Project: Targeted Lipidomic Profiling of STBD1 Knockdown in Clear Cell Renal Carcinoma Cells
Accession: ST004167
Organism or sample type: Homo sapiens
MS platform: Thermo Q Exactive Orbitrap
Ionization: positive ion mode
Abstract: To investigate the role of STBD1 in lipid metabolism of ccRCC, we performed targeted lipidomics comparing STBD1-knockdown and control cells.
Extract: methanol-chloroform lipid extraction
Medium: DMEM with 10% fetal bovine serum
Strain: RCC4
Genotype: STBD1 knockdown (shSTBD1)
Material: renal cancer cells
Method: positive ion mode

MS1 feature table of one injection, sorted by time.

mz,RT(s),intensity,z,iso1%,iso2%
1010.748,786,1.1e5,-,-,-
702.707,786,5.0e4,-,-,-
707.491,786,3.8e4,-,-,-
701.703,787,6.0e4,-,-,-
686.585,789,2.2e5,1,46,-
807.543,789,1.1e5,1,50,27
843.733,789,5.3e4,-,-,-
262.253,789,3.0e4,-,-,-
817.717,792,6.2e5,1,55,12
947.287,792,5.7e5,1,84,80
621.703,792,2.3e5,1,33,-
288.922,792,2.0e5,-,-,-
812.789,792,1.0e5,-,-,-
840.703,792,8.4e4,-,-,-
723.591,792,3.6e4,-,-,-
245.138,792,3.1e4,-,-,-
659.559,794,1.1e5,-,-,-
250.178,794,6.0e4,-,-,-
242.121,794,3.3e4,-,-,-
907.687,794,3.2e4,-,-,-
641.672,795,1.6e5,1,51,-
633.543,795,6.2e4,-,-,-
697.575,795,5.9e4,-,-,-
834.719,795,4.3e4,1,67,-
922.725,795,3.9e4,-,-,-
593.671,797,9.2e4,1,39,-
685.576,797,5.2e4,-,-,-
850.630,797,4.5e4,1,58,-
548.617,797,3.2e4,-,-,-
1164.836,798,7.2e4,1,46,-
1186.818,798,5.6e4,1,64,-
862.712,800,4.5e5,1,56,16
840.732,800,2.3e5,1,54,-
688.601,800,2.1e5,1,41,-
694.683,800,8.7e4,1,69,34
751.766,800,6.9e4,-,-,-
829.720,800,3.3e4,1,79,-
848.696,802,2.3e5,1,62,-
826.715,802,9.1e4,-,-,-
884.713,802,7.3e4,1,75,-
